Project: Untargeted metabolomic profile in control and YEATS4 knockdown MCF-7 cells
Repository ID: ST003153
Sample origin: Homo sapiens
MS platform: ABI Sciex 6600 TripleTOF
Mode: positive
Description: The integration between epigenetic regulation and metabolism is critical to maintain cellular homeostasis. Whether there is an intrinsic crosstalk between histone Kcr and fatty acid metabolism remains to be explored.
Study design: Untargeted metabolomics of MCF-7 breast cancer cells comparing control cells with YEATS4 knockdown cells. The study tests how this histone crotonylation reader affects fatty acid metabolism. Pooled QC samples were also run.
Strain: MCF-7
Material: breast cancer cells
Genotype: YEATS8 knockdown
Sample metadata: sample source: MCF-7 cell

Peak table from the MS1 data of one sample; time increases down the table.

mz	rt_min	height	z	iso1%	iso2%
547.278	5.44	3.4e3	-	-	-
678.242	5.44	2.6e3	-	-	-
339.072	5.44	1.7e3	-	-	-
809.443	5.44	1.7e3	-	-	-
131.682	5.45	1.0e4	-	-	-
115.053	5.45	7.8e3	-	-	-
285.025	5.45	6.7e3	-	-	-
269.050	5.45	4.4e3	-	-	-
100.938	5.45	2.7e3	-	-	-
249.164	5.45	2.5e3	-	-	-
322.982	5.45	2.4e3	-	-	-
88.089	5.45	2.1e3	-	-	-
323.098	5.46	4.3e3	-	-	-
87.057	5.46	3.6e3	-	-	-
536.187	5.46	2.5e3	-	-	-
208.177	5.46	2.4e3	-	-	-
159.001	5.46	1.7e3	-	-	-
189.129	5.47	1.1e4	1	17	-
158.121	5.47	6.0e3	-	-	-
152.027	5.47	5.1e3	-	-	-
672.384	5.47	3.2e3	-	-	-
664.142	5.47	1.8e3	-	-	-
233.053	5.48	1.1e4	-	-	-
299.064	5.48	1.1e4	-	-	-
184.079	5.48	8.8e3	-	-	-
277.080	5.48	7.1e3	-	-	-
70.067	5.48	4.6e3	-	-	-
720.364	5.48	4.2e3	-	-	-
274.102	5.48	3.2e3	-	-	-
279.169	5.48	3.1e3	1	26	-
900.420	5.48	3.1e3	-	-	-
192.022	5.48	2.9e3	-	-	-
449.245	5.48	2.5e3	-	-	-
126.095	5.48	2.4e3	-	-	-
738.180	5.48	1.6e3	-	-	-
84.046	5.49	1.3e4	-	-	-
869.265	5.49	8.7e3	-	-	-
180.009	5.49	8.3e3	-	-	-
321.054	5.49	7.7e3	-	-	-
753.337	5.49	7.2e3	-	-	-
